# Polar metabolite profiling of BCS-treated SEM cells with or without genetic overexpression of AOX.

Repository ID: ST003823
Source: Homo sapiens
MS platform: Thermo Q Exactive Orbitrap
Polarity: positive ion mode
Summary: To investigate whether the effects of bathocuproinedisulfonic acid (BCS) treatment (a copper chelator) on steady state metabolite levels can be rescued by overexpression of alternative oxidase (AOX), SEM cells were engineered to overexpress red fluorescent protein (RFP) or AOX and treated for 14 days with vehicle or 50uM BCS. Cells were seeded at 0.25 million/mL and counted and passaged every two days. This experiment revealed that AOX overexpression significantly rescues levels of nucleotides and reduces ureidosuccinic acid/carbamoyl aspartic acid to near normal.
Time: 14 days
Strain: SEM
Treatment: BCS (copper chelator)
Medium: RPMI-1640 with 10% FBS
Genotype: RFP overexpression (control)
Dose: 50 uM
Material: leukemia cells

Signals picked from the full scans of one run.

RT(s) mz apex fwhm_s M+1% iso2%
243 191.067 6.7e4 29 - -
243 218.082 4.7e4 19 - -
243 285.205 4.4e4 34 - -
243 173.055 4.1e4 31 - -
243 197.153 4.0e4 21 - -
244 446.232 7.2e4 22 - -
244 429.951 4.7e4 18 - -
244 185.164 4.7e4 34 - -
244 459.973 4.0e4 29 - -
244 267.195 3.8e4 34 - -
245 295.210 7.9e4 34 - -
245 71.085 5.8e4 50 - -
245 276.195 5.0e4 29 - -
245 186.112 4.4e4 32 - -
245 144.174 4.4e4 15 - -
245 311.184 4.2e4 26 - -
247 344.205 4.8e4 44 - -
247 177.148 4.4e4 18 - -
247 157.085 4.4e4 22 - -
247 137.045 4.4e4 13 - -
247 462.143 3.9e4 10 - -
248 155.045 9.5e4 26 - -
248 365.205 4.5e4 9 - -
250 157.097 9.5e4 34 - -
250 257.090 4.4e4 21 - -
250 202.143 4.3e4 23 - -
250 154.086 4.2e4 12 - -
251 335.104 2.2e5 37 17 -
251 869.936 1.4e5 62 45 -
251 205.190 4.7e4 23 - -
253 343.112 4.6e5 40 23 -
253 161.067 6.4e4 12 - -
253 368.423 6.1e4 22 - -
254 114.055 6.2e4 15 - -
254 90.107 4.4e4 13 - -
254 156.138 4.2e4 34 - -
254 216.195 4.1e4 13 - -
256 112.039 5.4e4 12 - -
256 368.262 5.4e4 78 - -
256 123.116 4.5e4 12 - -
256 203.102 4.3e4 16 - -
256 227.163 4.2e4 32 - -
257 88.075 5.7e5 26 - -
257 151.086 6.4e4 64 - -
257 71.085 4.6e4 22 - -
259 130.050 2.4e5 16 - -
259 158.190 1.9e5 28 - -
259 449.979 1.1e5 22 - -
259 436.931 1.1e5 28 - -
259 363.170 9.9e4 380 - -
259 447.011 7.5e4 12 - -
259 611.178 7.1e4 81 - -
259 219.174 5.7e4 26 - -
259 283.189 5.4e4 64 - -
259 152.128 5.3e4 117 - -
259 137.071 4.9e4 34 - -
259 166.086 4.7e4 37 - -
259 388.251 4.2e4 40 - -
260 414.232 7.2e4 29 - -
260 252.188 4.9e4 60 - -
260 253.179 4.8e4 34 - -
262 155.081 1.7e5 19 - -
262 294.115 6.1e4 81 - -
262 81.044 5.4e4 47 - -
262 186.076 4.4e4 21 - -
263 335.005 1.3e5 10 - -
263 141.065 5.5e4 18 - -
263 172.141 5.4e4 29 - -
263 344.226 5.3e4 54 - -
263 222.122 4.8e4 22 - -
263 283.174 4.2e4 34 - -
263 337.001 4.1e4 7 - -
265 289.091 1.3e5 15 - -
265 396.959 1.3e5 47 - -
265 155.045 7.5e4 9 - -
265 430.947 5.9e4 28 - -
265 438.376 4.5e4 7 - -
265 187.096 4.1e4 13 - -
265 168.138 4.0e4 26 - -
266 143.081 2.9e5 19 - -
266 446.002 2.0e5 34 - -
266 184.096 8.3e4 13 - -
266 246.114 5.2e4 22 - -
266 814.964 4.8e4 19 - -
266 87.044 4.4e4 120 - -
266 90.546 4.3e4 48 - -
266 308.278 4.1e4 32 - -
266 112.075 4.0e4 19 - -
266 281.139 3.8e4 9 - -
267 114.066 4.9e5 6 - -
267 338.340 4.0e5 64 26 -
267 841.940 2.9e5 56 41 34
267 137.058 1.4e5 13 - -
267 90.108 7.4e4 18 - -
267 445.726 7.1e4 19 - -
267 413.941 5.9e4 18 - -
267 285.071 5.1e4 18 - -
267 162.076 4.4e4 18 - -
267 833.235 3.9e4 9 - -
269 491.981 2.9e5 124 29 -
269 247.114 8.9e4 19 - -
269 290.123 5.1e4 18 - -
269 382.014 4.9e4 22 - -
270 413.781 1.2e5 21 - -
270 141.113 7.8e4 19 - -
270 193.133 6.8e4 23 - -
270 382.980 6.4e4 64 - -
270 328.108 5.7e4 16 - -
270 394.351 5.0e4 28 - -
270 216.122 4.5e4 44 - -
270 400.240 4.4e4 22 - -
270 252.122 4.1e4 13 - -
270 177.112 4.0e4 7 - -
272 140.107 1.1e5 9 - -
272 172.169 5.2e4 26 - -
272 137.096 4.6e4 72 - -
272 123.117 3.8e4 10 - -
273 210.133 2.3e5 19 - -
273 262.200 4.7e4 7 - -
273 146.117 4.6e4 41 - -
273 291.252 4.1e4 20 - -
276 576.002 5.7e4 22 - -
276 90.055 4.5e4 108 - -
278 81.044 5.2e4 25 - -
278 157.085 4.4e4 18 - -
278 208.169 4.0e4 16 - -
279 218.138 1.1e5 26 - -
279 369.000 1.0e5 51 - -
279 90.108 6.5e4 9 - -
279 115.086 5.7e4 7 - -
279 294.226 5.4e4 35 - -
279 219.174 4.0e4 50 - -
281 414.027 3.1e5 26 - -
281 414.049 1.2e5 31 - -
281 871.933 4.6e4 60 - -
281 212.149 4.0e4 12 - -
282 88.075 4.5e5 13 - -
282 199.983 2.0e5 79 - -
282 233.174 6.4e4 41 - -
282 210.043 4.9e4 34 - -
284 281.098 8.3e4 18 - -
284 330.117 6.0e4 16 - -
285 90.108 8.1e4 6 - -
285 482.402 6.9e4 44 - -
285 215.138 5.6e4 86 - -
285 170.117 5.0e4 29 - -
286 71.085 4.7e4 95 - -
286 308.278 3.9e4 18 - -
286 175.148 3.8e4 15 - -
288 193.083 1.5e5 15 - -
288 353.021 7.4e4 32 - -
288 354.012 6.5e4 59 - -
288 203.055 5.6e4 45 - -
288 703.567 4.4e4 9 - -
288 294.053 4.0e4 26 - -
289 158.117 2.6e5 21 - -
289 140.016 9.5e4 53 - -
289 169.018 4.4e4 67 - -
289 354.334 4.1e4 16 - -
289 283.078 3.9e4 32 - -
291 241.154 2.2e5 25 - -
291 413.775 1.1e5 28 - -
291 403.003 6.0e4 38 - -
291 237.196 4.0e4 15 - -
291 177.112 3.9e4 15 - -
292 159.076 1.2e5 15 - -
292 320.044 6.5e4 48 - -
292 197.117 6.3e4 13 - -
292 449.978 5.7e4 10 - -
292 160.096 5.2e4 9 - -
292 171.101 4.5e4 54 - -
292 208.169 4.4e4 12 - -
292 222.121 4.0e4 29 - -
294 120.065 3.0e5 47 - -
294 245.095 7.9e4 50 - -
294 159.112 4.9e4 28 - -
295 304.050 1.6e5 34 - -
295 229.154 8.3e4 25 - -
295 232.154 4.2e4 13 - -
295 791.958 4.1e4 16 - -
295 191.027 4.0e4 37 - -
297 381.990 9.6e4 67 - -
297 475.951 4.8e4 26 - -
297 351.998 3.8e4 22 - -
297 71.084 3.8e4 69 - -
300 83.060 2.3e5 6 - -
300 684.195 8.8e4 69 - -
300 760.951 7.6e4 59 - -
300 392.982 5.5e4 57 - -
300 179.127 4.5e4 64 - -
300 90.218 4.5e4 26 - -
301 442.035 1.3e5 86 - -
301 90.108 1.1e5 18 - -
301 415.977 6.6e4 28 - -
301 114.072 6.0e4 22 - -
301 98.077 6.0e4 23 - -
301 279.179 5.4e4 19 - -
301 247.226 4.9e4 37 - -
301 93.070 4.3e4 22 - -
301 123.116 4.1e4 12 - -
